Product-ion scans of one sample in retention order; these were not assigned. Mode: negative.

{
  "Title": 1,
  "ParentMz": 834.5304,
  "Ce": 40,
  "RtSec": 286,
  "masses": [747.492, 437.269, 419.257, 301.819, 301.778, 283.265, 152.995, 96.968, 86.023, 78.958],
  "heights": [33, 11, 41, 12, 22, 100, 52, 12, 7, 73]
}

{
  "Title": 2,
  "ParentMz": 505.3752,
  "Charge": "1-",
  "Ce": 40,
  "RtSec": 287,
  "masses": [445.354, 59.013],
  "heights": [7, 100]
}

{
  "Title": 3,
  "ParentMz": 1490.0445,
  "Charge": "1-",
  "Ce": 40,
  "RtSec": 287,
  "masses": [760.514, 673.482, 419.256, 391.229, 301.813, 283.265, 281.248, 255.233, 253.217, 152.995],
  "heights": [88, 97, 8, 16, 8, 43, 32, 100, 22, 59]
}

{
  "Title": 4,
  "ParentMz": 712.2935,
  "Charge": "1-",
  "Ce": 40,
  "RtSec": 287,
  "masses": [430.041, 407.318, 361.040, 301.803, 149.001],
  "heights": [54, 51, 52, 100, 48]
}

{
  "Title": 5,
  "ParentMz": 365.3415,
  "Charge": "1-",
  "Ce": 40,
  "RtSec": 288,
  "masses": [365.342, 301.797, 197.923, 160.980, 50.935],
  "heights": [100, 3, 2, 2, 2]
}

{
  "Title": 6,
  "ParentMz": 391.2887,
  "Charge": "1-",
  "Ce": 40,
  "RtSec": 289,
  "masses": [376.065, 322.282, 301.810, 301.769, 285.875, 207.774, 100.973, 59.012, 55.081],
  "heights": [4, 4, 12, 8, 4, 4, 4, 100, 4]
}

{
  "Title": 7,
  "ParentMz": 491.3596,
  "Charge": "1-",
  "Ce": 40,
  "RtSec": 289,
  "masses": [431.865, 356.960, 301.777, 301.683, 215.876, 76.094, 59.013, 51.960],
  "heights": [74, 63, 100, 59, 64, 55, 65, 57]
}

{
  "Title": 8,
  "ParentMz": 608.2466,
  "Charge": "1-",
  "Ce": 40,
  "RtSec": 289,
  "masses": [608.246, 588.055, 503.999, 436.777, 434.061, 301.789, 283.264, 274.074],
  "heights": [48, 13, 12, 11, 11, 19, 100, 10]
}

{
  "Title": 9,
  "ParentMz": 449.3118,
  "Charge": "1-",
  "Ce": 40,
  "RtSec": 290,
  "masses": [397.902, 301.806, 272.944, 60.905, 52.943],
  "heights": [53, 100, 63, 58, 63]
}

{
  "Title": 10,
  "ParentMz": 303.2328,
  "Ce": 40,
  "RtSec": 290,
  "masses": [303.233, 121.989],
  "heights": [100, 6]
}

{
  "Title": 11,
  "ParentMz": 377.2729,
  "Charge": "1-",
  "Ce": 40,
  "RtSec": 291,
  "masses": [272.488, 174.505, 139.661, 106.245, 80.275, 68.834],
  "heights": [100, 92, 84, 91, 96, 81]
}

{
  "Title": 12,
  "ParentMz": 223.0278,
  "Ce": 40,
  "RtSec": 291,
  "masses": [223.028, 206.997, 166.134, 149.009, 93.001, 74.990],
  "heights": [100, 5, 3, 13, 6, 14]
}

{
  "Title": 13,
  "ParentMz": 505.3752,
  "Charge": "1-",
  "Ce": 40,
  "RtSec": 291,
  "masses": [445.354, 331.267, 301.793, 59.012],
  "heights": [8, 3, 7, 100]
}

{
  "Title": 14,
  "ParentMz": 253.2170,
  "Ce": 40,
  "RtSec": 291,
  "masses": [253.217, 253.186],
  "heights": [100, 2]
}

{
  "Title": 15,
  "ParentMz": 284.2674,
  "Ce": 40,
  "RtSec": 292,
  "masses": [284.267, 131.497, 106.192, 101.858, 68.558, 56.319],
  "heights": [100, 4, 4, 4, 4, 4]
}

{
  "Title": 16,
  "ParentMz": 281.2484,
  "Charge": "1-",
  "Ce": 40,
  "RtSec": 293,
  "masses": [281.248, 70.311],
  "heights": [100, 1]
}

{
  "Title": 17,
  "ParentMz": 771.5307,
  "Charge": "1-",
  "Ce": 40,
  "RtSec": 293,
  "masses": [714.509, 648.512, 470.116, 301.793, 253.217, 251.201, 228.278, 102.878, 78.958, 74.005],
  "heights": [33, 15, 16, 34, 100, 22, 14, 16, 20, 16]
}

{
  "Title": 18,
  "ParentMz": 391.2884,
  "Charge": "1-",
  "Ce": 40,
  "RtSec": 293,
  "masses": [358.670, 301.788, 201.844, 59.013],
  "heights": [4, 18, 4, 100]
}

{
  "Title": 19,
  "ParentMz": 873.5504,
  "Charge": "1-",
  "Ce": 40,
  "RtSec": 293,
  "masses": [873.554, 626.443, 449.955, 301.786, 295.265, 293.248, 281.248, 241.013, 96.969, 78.958],
  "heights": [100, 14, 14, 20, 16, 16, 23, 18, 19, 55]
}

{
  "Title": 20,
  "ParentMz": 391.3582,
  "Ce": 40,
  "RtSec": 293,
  "masses": [391.358, 344.917, 314.670, 301.781, 216.193, 59.013],
  "heights": [100, 2, 2, 3, 2, 55]
}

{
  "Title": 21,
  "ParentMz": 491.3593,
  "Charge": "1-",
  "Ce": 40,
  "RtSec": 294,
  "masses": [370.836, 303.804, 301.790, 193.806, 145.974],
  "heights": [50, 40, 100, 42, 44]
}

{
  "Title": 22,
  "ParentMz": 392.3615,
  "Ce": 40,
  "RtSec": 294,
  "masses": [392.361, 269.786, 210.902, 170.835, 133.859, 88.034, 84.020, 59.013],
  "heights": [100, 3, 3, 3, 3, 3, 3, 21]
}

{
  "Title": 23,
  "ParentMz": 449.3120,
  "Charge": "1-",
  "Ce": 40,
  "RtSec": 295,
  "masses": [423.573, 301.805, 154.251, 137.430, 117.668, 116.545, 90.276, 70.682, 67.318, 53.324],
  "heights": [72, 100, 72, 71, 82, 98, 73, 77, 63, 71]
}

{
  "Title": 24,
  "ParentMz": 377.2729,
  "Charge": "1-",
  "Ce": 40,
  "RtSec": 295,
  "masses": [301.780, 107.674, 70.053],
  "heights": [100, 23, 23]
}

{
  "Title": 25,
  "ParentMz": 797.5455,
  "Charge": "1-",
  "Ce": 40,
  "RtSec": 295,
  "masses": [740.521, 468.771, 412.710, 301.818, 301.775, 279.234, 253.217, 213.163, 84.008, 60.997],
  "heights": [31, 15, 14, 37, 100, 56, 42, 17, 14, 16]
}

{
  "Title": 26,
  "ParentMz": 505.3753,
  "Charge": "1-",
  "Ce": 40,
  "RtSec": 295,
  "masses": [445.353, 331.266, 301.791, 59.013],
  "heights": [9, 3, 7, 100]
}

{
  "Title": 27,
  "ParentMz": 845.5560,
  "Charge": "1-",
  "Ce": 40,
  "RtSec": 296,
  "masses": [845.548, 377.246, 305.248, 301.810, 301.767, 241.012, 200.029, 78.958, 67.981],
  "heights": [68, 30, 31, 77, 42, 20, 13, 100, 13]
}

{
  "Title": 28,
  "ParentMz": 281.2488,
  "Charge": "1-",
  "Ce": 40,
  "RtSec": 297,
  "masses": [281.249, 217.822],
  "heights": [100, 1]
}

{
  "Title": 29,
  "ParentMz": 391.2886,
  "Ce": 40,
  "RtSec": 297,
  "masses": [301.796, 128.983, 59.013],
  "heights": [5, 3, 100]
}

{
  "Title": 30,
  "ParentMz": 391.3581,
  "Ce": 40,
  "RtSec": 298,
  "masses": [391.358, 331.270, 301.796, 77.013, 59.013],
  "heights": [100, 2, 2, 2, 55]
}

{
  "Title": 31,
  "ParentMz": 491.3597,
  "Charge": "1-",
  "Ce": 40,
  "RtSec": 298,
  "masses": [477.582, 459.423, 413.745, 301.810, 301.773, 293.876, 250.748],
  "heights": [46, 48, 48, 93, 100, 43, 46]
}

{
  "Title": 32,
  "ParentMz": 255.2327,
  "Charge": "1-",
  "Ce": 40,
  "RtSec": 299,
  "masses": [255.233],
  "heights": [100]
}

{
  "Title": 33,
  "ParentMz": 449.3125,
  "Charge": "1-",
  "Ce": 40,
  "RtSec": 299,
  "masses": [172.839, 109.716, 52.105],
  "heights": [100, 95, 98]
}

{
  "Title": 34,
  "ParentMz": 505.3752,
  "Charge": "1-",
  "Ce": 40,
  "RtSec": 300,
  "masses": [445.356, 301.796, 59.012],
  "heights": [8, 8, 100]
}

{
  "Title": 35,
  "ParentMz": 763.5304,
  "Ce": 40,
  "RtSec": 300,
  "masses": [703.512, 689.550, 304.236, 303.234, 301.787, 254.220, 253.217, 241.217, 168.042, 78.958],
  "heights": [15, 46, 8, 7, 16, 13, 17, 8, 21, 100]
}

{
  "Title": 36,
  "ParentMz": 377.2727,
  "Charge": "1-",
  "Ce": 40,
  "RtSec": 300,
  "masses": [342.583, 301.798, 291.022, 138.413, 109.277, 97.709, 77.138, 63.428],
  "heights": [24, 100, 24, 27, 22, 24, 25, 23]
}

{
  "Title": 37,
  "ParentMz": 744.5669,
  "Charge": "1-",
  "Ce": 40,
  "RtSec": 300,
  "masses": [687.545, 657.492, 435.937, 327.234, 301.795, 283.153, 254.250, 239.237, 168.042, 78.958],
  "heights": [63, 4, 4, 7, 14, 3, 11, 5, 19, 100]
}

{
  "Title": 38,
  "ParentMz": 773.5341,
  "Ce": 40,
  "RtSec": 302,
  "masses": [773.534, 307.264, 301.790, 283.264, 281.248, 279.233, 255.232, 253.217, 152.995, 78.958],
  "heights": [49, 13, 7, 10, 100, 20, 8, 6, 14, 22]
}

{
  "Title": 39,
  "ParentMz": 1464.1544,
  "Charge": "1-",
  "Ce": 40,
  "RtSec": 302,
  "masses": [687.545, 301.791, 283.264, 168.042],
  "heights": [100, 4, 4, 33]
}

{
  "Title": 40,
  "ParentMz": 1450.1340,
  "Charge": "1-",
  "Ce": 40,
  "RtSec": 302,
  "masses": [747.568, 688.539, 687.545, 168.042],
  "heights": [4, 3, 100, 32]
}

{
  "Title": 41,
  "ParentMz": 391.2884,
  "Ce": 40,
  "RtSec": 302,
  "masses": [388.838, 301.815, 301.775, 209.108, 193.155, 105.030, 87.007, 59.012],
  "heights": [6, 7, 15, 5, 5, 5, 5, 100]
}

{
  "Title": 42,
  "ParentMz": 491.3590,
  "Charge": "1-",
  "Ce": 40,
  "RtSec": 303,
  "masses": [471.134, 301.778, 81.205, 65.219, 51.687],
  "heights": [43, 100, 43, 44, 44]
}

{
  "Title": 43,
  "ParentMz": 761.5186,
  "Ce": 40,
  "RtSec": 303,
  "masses": [687.545, 168.042, 78.958, 59.012],
  "heights": [71, 30, 100, 5]
}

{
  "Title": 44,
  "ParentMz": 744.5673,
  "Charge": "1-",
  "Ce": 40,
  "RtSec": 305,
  "masses": [687.545, 657.491, 301.775, 168.042, 78.958],
  "heights": [76, 3, 5, 31, 100]
}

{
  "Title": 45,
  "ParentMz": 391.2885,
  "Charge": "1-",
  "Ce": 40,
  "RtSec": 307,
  "masses": [368.864, 301.819, 301.778, 97.897, 68.888, 59.013, 50.996, 50.073],
  "heights": [4, 7, 15, 3, 4, 100, 4, 4]
}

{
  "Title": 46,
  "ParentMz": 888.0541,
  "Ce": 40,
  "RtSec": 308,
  "masses": [581.310, 419.256, 305.248, 301.780, 283.264, 241.012, 223.000, 152.995, 96.968, 78.958],
  "heights": [13, 12, 42, 6, 68, 42, 11, 22, 21, 100]
}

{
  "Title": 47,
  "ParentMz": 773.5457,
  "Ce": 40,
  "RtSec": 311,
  "masses": [773.546, 716.518, 713.564, 301.801, 281.248, 255.233, 253.217, 227.202, 168.041, 78.958],
  "heights": [10, 75, 15, 14, 51, 55, 100, 29, 14, 63]
}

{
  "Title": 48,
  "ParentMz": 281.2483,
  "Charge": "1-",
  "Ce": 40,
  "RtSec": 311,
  "masses": [281.248, 82.999],
  "heights": [100, 1]
}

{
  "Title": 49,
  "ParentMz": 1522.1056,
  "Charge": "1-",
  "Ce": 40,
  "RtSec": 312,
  "masses": [716.524, 281.249, 255.233, 253.217, 227.202],
  "heights": [100, 16, 37, 63, 12]
}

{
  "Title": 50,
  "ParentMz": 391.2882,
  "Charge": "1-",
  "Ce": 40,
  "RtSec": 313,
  "masses": [301.818, 301.775, 59.013],
  "heights": [13, 29, 100]
}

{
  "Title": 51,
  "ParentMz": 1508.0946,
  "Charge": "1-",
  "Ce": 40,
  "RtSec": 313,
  "masses": [717.528, 716.524, 301.794, 281.248, 256.237, 255.233, 254.220, 253.217, 227.202, 168.043],
  "heights": [97, 100, 12, 18, 10, 48, 21, 90, 10, 6]
}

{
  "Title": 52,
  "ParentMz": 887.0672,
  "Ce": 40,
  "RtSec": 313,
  "masses": [581.309, 419.258, 305.249, 301.792, 283.264, 241.012, 223.001, 152.995, 96.968, 78.958],
  "heights": [14, 15, 57, 5, 89, 61, 10, 31, 25, 100]
}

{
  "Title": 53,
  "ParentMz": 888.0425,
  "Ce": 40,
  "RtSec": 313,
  "masses": [581.311, 419.258, 305.248, 284.267, 283.264, 241.012, 223.001, 152.995, 96.968, 78.958],
  "heights": [8, 9, 46, 10, 62, 43, 8, 24, 22, 100]
}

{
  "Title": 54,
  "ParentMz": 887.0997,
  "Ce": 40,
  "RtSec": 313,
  "masses": [581.309, 419.257, 305.248, 301.812, 301.769, 283.264, 241.012, 152.995, 96.968, 78.958],
  "heights": [11, 11, 66, 9, 8, 100, 51, 29, 28, 97]
}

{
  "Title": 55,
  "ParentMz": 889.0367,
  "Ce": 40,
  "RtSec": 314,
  "masses": [582.314, 306.252, 305.248, 284.268, 283.264, 241.012, 223.001, 152.995, 96.968, 78.958],
  "heights": [7, 25, 28, 28, 42, 38, 10, 22, 20, 100]
}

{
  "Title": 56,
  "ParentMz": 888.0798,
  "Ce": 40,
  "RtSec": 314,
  "masses": [419.258, 306.253, 305.249, 284.268, 283.264, 241.011, 223.001, 152.995, 96.968, 78.958],
  "heights": [10, 9, 46, 15, 76, 50, 10, 30, 27, 100]
}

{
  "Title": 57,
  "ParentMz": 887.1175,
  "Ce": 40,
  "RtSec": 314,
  "masses": [581.309, 419.256, 305.249, 301.771, 283.264, 241.012, 223.001, 152.995, 96.969, 78.958],
  "heights": [17, 17, 52, 10, 77, 56, 12, 27, 21, 100]
}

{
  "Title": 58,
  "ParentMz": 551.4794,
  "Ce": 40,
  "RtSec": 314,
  "masses": [322.164, 265.569, 181.561, 180.886, 178.285, 92.576, 50.009],
  "heights": [100, 98, 83, 88, 93, 95, 96]
}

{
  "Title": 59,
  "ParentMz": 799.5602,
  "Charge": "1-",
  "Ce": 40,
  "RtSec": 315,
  "masses": [799.550, 742.539, 573.885, 305.249, 301.811, 301.771, 281.248, 253.218, 218.240, 78.958],
  "heights": [15, 54, 14, 13, 34, 30, 78, 100, 14, 32]
}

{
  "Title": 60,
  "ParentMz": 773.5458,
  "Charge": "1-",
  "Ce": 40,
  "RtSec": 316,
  "masses": [716.522, 429.271, 301.785, 281.248, 262.170, 255.233, 253.217, 200.838, 182.184, 78.958],
  "heights": [61, 9, 42, 10, 8, 70, 100, 9, 9, 38]
}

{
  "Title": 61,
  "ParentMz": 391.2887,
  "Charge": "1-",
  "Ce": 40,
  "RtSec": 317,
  "masses": [311.128, 301.809, 301.765, 271.258, 237.103, 222.080, 59.013, 54.936],
  "heights": [4, 29, 14, 4, 4, 4, 100, 4]
}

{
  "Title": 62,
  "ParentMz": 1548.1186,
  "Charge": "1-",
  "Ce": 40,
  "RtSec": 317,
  "masses": [790.559, 742.540, 716.524, 281.249, 255.233, 253.217, 224.069, 168.042],
  "heights": [4, 79, 70, 48, 36, 100, 3, 5]
}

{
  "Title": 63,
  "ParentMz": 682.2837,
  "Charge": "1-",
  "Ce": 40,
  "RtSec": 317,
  "masses": [584.085, 540.774, 378.712, 301.790, 153.090, 64.885, 59.013],
  "heights": [26, 22, 25, 100, 19, 26, 71]
}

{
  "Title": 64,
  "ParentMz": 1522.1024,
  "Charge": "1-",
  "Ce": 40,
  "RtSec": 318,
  "masses": [790.560, 716.524, 690.561, 689.567, 255.233, 253.217, 224.069, 168.042],
  "heights": [3, 100, 6, 7, 46, 73, 3, 8]
}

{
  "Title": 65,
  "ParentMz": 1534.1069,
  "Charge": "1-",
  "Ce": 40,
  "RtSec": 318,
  "masses": [776.543, 742.540, 716.525, 281.249, 255.233, 253.217, 253.186, 224.069, 168.043],
  "heights": [4, 80, 73, 43, 31, 100, 3, 3, 5]
}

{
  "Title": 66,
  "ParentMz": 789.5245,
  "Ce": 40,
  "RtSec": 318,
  "masses": [702.517, 328.235, 327.232, 301.771, 284.269, 283.268, 282.252, 281.249, 152.995, 78.958],
  "heights": [35, 54, 60, 17, 16, 41, 60, 100, 35, 100]
}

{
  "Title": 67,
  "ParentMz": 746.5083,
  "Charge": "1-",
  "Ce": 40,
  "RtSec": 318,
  "masses": [746.515, 689.562, 659.503, 462.298, 405.277, 377.245, 303.233, 301.217, 257.227, 78.958],
  "heights": [29, 9, 29, 14, 30, 15, 36, 74, 11, 100]
}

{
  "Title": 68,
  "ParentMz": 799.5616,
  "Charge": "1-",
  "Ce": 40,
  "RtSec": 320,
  "masses": [742.536, 305.249, 301.788, 283.266, 281.248, 279.233, 253.217, 152.995, 78.958, 59.012],
  "heights": [72, 42, 15, 14, 84, 14, 100, 11, 36, 8]
}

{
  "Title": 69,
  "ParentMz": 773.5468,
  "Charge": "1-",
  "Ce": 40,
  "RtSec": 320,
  "masses": [757.115, 716.524, 686.519, 480.312, 301.801, 281.251, 255.233, 253.217, 78.958, 61.987],
  "heights": [6, 67, 11, 7, 23, 7, 49, 100, 42, 9]
}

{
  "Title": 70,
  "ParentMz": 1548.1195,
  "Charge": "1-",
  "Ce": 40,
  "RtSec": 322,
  "masses": [789.547, 742.541, 716.525, 702.513, 284.268, 283.264, 281.249, 255.233, 253.217, 152.995],
  "heights": [29, 91, 83, 23, 20, 39, 53, 40, 100, 22]
}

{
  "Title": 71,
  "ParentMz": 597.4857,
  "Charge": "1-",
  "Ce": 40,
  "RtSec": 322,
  "masses": [301.794, 273.787, 138.951, 91.127, 89.947, 61.987],
  "heights": [7, 3, 3, 3, 3, 100]
}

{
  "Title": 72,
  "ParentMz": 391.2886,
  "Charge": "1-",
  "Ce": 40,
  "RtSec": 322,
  "masses": [301.785, 243.729, 97.895, 82.948, 59.013],
  "heights": [5, 4, 3, 4, 100]
}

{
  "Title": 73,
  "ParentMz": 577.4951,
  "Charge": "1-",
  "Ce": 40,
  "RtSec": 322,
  "masses": [436.495, 418.721, 391.112, 301.788, 160.797, 87.029],
  "heights": [54, 65, 65, 100, 57, 69]
}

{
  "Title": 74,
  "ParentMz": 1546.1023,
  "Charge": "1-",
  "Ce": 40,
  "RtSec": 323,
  "masses": [788.546, 701.513, 437.267, 419.257, 417.240, 283.264, 281.249, 152.995],
  "heights": [91, 83, 4, 17, 4, 100, 33, 46]
}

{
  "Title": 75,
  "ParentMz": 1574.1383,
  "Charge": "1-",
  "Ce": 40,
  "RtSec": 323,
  "masses": [742.695, 742.541, 301.778, 283.264, 281.248, 279.233, 255.232, 253.217],
  "heights": [3, 100, 4, 4, 47, 15, 11, 39]
}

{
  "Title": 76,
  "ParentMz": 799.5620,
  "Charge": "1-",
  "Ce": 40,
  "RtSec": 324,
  "masses": [799.551, 742.536, 305.249, 301.774, 283.264, 281.249, 279.233, 255.233, 253.216, 78.958],
  "heights": [20, 77, 46, 28, 25, 100, 44, 23, 88, 39]
}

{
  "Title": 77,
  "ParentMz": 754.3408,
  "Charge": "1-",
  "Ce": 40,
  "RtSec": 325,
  "masses": [311.060, 301.781, 198.735, 144.223, 129.534, 128.479, 62.642, 59.013],
  "heights": [7, 13, 7, 7, 7, 8, 7, 100]
}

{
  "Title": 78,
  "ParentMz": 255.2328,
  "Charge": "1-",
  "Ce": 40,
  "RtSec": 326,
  "masses": [255.233, 231.973],
  "heights": [100, 1]
}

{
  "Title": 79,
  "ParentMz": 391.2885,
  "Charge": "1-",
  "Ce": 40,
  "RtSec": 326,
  "masses": [301.810, 301.769, 261.064, 59.012],
  "heights": [12, 5, 3, 100]
}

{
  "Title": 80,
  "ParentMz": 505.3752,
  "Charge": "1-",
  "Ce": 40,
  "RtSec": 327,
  "masses": [445.353, 331.268, 301.810, 59.012],
  "heights": [8, 3, 4, 100]
}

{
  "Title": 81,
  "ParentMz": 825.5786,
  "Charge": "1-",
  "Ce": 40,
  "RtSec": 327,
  "masses": [768.551, 586.605, 304.121, 301.796, 291.907, 281.249, 279.234],
  "heights": [43, 28, 29, 27, 23, 80, 100]
}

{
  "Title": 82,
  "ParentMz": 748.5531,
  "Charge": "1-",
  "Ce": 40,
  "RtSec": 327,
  "masses": [674.516, 301.780, 301.219, 227.201, 107.067, 105.047, 80.068, 78.958, 59.013, 52.961],
  "heights": [40, 20, 7, 100, 4, 5, 5, 16, 19, 5]
}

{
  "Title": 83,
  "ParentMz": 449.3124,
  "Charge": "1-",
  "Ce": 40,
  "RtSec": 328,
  "masses": [378.479, 301.814, 301.778, 144.257, 89.253, 85.440, 73.127, 61.900, 51.165],
  "heights": [69, 73, 100, 62, 67, 63, 59, 64, 61]
}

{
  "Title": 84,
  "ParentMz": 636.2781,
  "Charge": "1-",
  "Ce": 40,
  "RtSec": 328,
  "masses": [636.276, 311.296, 301.803],
  "heights": [41, 100, 8]
}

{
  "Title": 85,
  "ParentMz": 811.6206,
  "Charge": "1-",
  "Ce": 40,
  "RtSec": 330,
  "masses": [751.541, 737.583, 466.295, 304.237, 303.233, 301.780, 288.293, 241.217, 78.958, 59.013],
  "heights": [9, 34, 6, 7, 8, 15, 100, 42, 23, 30]
}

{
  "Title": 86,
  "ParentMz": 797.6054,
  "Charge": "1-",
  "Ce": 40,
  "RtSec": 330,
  "masses": [767.696, 737.586, 301.807, 301.768, 288.292, 241.217, 184.125, 83.061, 78.958, 68.974],
  "heights": [7, 42, 15, 11, 100, 35, 5, 6, 14, 5]
}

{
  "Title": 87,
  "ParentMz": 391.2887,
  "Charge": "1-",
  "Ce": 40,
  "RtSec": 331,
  "masses": [301.797, 232.918, 210.764, 88.974, 59.013, 52.974],
  "heights": [6, 4, 4, 3, 100, 3]
}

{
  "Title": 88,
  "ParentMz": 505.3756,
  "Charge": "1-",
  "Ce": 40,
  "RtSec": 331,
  "masses": [445.354, 301.804, 59.013],
  "heights": [7, 6, 100]
}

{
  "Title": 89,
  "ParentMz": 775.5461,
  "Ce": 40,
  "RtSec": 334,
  "masses": [775.547, 701.536, 301.788, 283.264, 281.249, 254.220, 253.217, 152.995, 78.958, 59.013],
  "heights": [60, 48, 8, 40, 100, 45, 96, 17, 38, 29]
}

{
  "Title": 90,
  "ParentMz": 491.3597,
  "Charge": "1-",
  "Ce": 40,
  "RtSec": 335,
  "masses": [301.791, 232.064, 132.085, 61.082, 57.066],
  "heights": [100, 40, 33, 27, 28]
}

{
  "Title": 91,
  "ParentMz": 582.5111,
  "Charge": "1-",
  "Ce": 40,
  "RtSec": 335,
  "masses": [522.489, 331.035, 301.809, 301.767, 280.266, 254.250, 237.223, 223.206, 117.840, 59.012],
  "heights": [100, 7, 23, 10, 32, 7, 15, 7, 7, 78]
}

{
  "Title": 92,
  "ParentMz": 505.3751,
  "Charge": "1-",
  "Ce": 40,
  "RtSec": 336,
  "masses": [445.353, 301.811, 59.013],
  "heights": [9, 4, 100]
}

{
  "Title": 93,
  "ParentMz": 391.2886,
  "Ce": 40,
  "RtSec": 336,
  "masses": [301.798, 277.958, 180.011, 171.163, 139.981, 59.012],
  "heights": [10, 4, 3, 4, 3, 100]
}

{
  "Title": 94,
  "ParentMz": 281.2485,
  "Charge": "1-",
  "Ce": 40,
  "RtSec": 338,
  "masses": [281.249, 269.847],
  "heights": [100, 1]
}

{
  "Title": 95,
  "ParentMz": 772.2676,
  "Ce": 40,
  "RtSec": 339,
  "masses": [462.298, 444.292, 327.276, 327.233, 326.270, 283.243, 282.280, 229.197, 140.011, 78.958],
  "heights": [18, 6, 7, 100, 9, 27, 99, 6, 12, 38]
}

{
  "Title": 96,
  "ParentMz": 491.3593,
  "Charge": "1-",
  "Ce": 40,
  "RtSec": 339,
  "masses": [80.925, 69.969, 59.079, 52.024],
  "heights": [92, 100, 93, 90]
}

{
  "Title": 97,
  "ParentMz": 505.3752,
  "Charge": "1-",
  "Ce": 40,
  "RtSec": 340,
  "masses": [445.357, 301.812, 301.771, 59.013],
  "heights": [7, 4, 3, 100]
}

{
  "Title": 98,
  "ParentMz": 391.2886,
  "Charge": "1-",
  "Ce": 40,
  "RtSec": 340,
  "masses": [301.809, 301.778, 256.838, 203.112, 59.013, 50.030],
  "heights": [5, 6, 4, 4, 100, 3]
}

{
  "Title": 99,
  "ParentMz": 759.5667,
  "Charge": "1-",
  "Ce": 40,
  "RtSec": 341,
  "masses": [702.547, 301.780, 253.217, 78.958],
  "heights": [54, 13, 100, 24]
}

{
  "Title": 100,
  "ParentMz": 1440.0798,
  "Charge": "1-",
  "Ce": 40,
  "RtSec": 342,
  "masses": [722.514, 436.282, 418.274, 303.233, 253.217, 239.238, 196.038, 140.011],
  "heights": [100, 9, 3, 63, 4, 3, 4, 4]
}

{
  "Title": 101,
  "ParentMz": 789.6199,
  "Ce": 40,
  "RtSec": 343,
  "masses": [715.576, 702.515, 420.259, 419.256, 284.267, 283.264, 281.248, 168.042, 152.995, 78.958],
  "heights": [27, 36, 12, 14, 30, 36, 16, 12, 33, 100]
}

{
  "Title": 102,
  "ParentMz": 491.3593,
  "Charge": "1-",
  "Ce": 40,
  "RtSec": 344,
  "masses": [269.425, 165.093, 112.595, 94.586],
  "heights": [92, 87, 75, 100]
}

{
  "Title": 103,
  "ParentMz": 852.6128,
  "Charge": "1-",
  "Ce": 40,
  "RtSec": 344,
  "masses": [778.575, 772.396, 619.295, 492.348, 303.232, 301.784, 126.885, 121.036, 78.958, 65.922],
  "heights": [75, 7, 6, 15, 100, 11, 6, 7, 22, 7]
}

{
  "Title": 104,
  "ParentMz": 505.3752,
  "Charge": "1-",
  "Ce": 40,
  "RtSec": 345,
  "masses": [445.355, 59.013],
  "heights": [6, 100]
}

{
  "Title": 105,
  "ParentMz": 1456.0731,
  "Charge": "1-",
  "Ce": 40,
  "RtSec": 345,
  "masses": [722.514, 436.281, 418.274, 303.233, 196.038, 140.011],
  "heights": [100, 10, 4, 59, 3, 4]
}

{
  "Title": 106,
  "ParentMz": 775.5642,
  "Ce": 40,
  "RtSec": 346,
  "masses": [775.567, 718.541, 715.575, 688.537, 406.281, 405.277, 255.233, 168.043, 78.958],
  "heights": [6, 18, 27, 25, 19, 19, 42, 11, 100]
}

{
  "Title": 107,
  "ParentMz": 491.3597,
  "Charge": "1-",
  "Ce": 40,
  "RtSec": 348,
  "masses": [347.125, 301.796, 225.873, 114.877, 104.985, 95.088, 87.086],
  "heights": [21, 100, 19, 19, 19, 22, 19]
}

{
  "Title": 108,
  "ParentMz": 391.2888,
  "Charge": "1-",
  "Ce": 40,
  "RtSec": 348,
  "masses": [301.784, 152.771, 102.809, 101.724, 93.245, 91.740, 75.678, 66.006, 59.013, 56.466],
  "heights": [5, 4, 4, 4, 4, 4, 4, 4, 100, 5]
}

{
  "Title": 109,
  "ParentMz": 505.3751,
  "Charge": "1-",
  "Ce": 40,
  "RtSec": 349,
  "masses": [445.355, 301.801, 59.012],
  "heights": [10, 12, 100]
}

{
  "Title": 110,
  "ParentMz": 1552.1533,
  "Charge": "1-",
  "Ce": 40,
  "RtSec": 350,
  "masses": [745.558, 744.556, 719.544, 718.540, 282.253, 281.248, 256.237, 255.233, 224.070, 168.043],
  "heights": [48, 49, 39, 45, 11, 47, 25, 100, 3, 4]
}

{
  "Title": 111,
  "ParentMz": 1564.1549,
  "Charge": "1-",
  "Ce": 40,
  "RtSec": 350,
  "masses": [804.577, 744.556, 301.786, 281.249, 255.233],
  "heights": [5, 100, 3, 64, 40]
}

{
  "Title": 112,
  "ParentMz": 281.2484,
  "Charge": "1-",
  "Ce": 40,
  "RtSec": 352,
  "masses": [281.248, 70.311],
  "heights": [100, 1]
}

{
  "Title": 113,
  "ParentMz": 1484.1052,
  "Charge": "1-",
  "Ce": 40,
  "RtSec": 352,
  "masses": [724.529, 723.514, 722.516, 698.513, 438.299, 304.236, 303.233, 301.786, 279.233, 253.217],
  "heights": [100, 6, 6, 11, 11, 4, 48, 5, 19, 5]
}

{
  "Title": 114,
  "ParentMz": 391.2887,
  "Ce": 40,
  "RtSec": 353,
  "masses": [301.803, 272.304, 229.253, 195.876, 59.013],
  "heights": [7, 5, 5, 5, 100]
}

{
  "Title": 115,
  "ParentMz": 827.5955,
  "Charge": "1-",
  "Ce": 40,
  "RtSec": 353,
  "masses": [770.573, 624.269, 558.306, 418.459, 305.248, 301.796, 281.249, 89.984, 78.958, 59.012],
  "heights": [36, 7, 6, 6, 9, 30, 100, 5, 15, 7]
}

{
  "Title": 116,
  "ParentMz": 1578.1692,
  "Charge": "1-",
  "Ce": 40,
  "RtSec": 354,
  "masses": [744.556, 281.249, 255.233, 253.217],
  "heights": [100, 71, 33, 4]
}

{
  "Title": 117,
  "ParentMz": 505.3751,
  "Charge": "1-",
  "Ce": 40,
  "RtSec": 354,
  "masses": [445.352, 301.777, 256.892, 167.058, 137.954, 126.923, 59.013],
  "heights": [6, 12, 4, 6, 5, 4, 100]
}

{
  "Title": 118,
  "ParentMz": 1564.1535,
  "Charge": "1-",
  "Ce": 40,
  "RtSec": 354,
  "masses": [804.578, 744.556, 281.248, 255.233, 253.217],
  "heights": [6, 100, 69, 32, 5]
}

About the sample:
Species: Homo sapiens; Rickettsia parkeri
Mass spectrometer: Thermo Q Exactive HF hybrid Orbitrap
Time: 4 days
Strain: A549
Treatment: Rickettsia parkeri infection
Material: A549 cells
Title: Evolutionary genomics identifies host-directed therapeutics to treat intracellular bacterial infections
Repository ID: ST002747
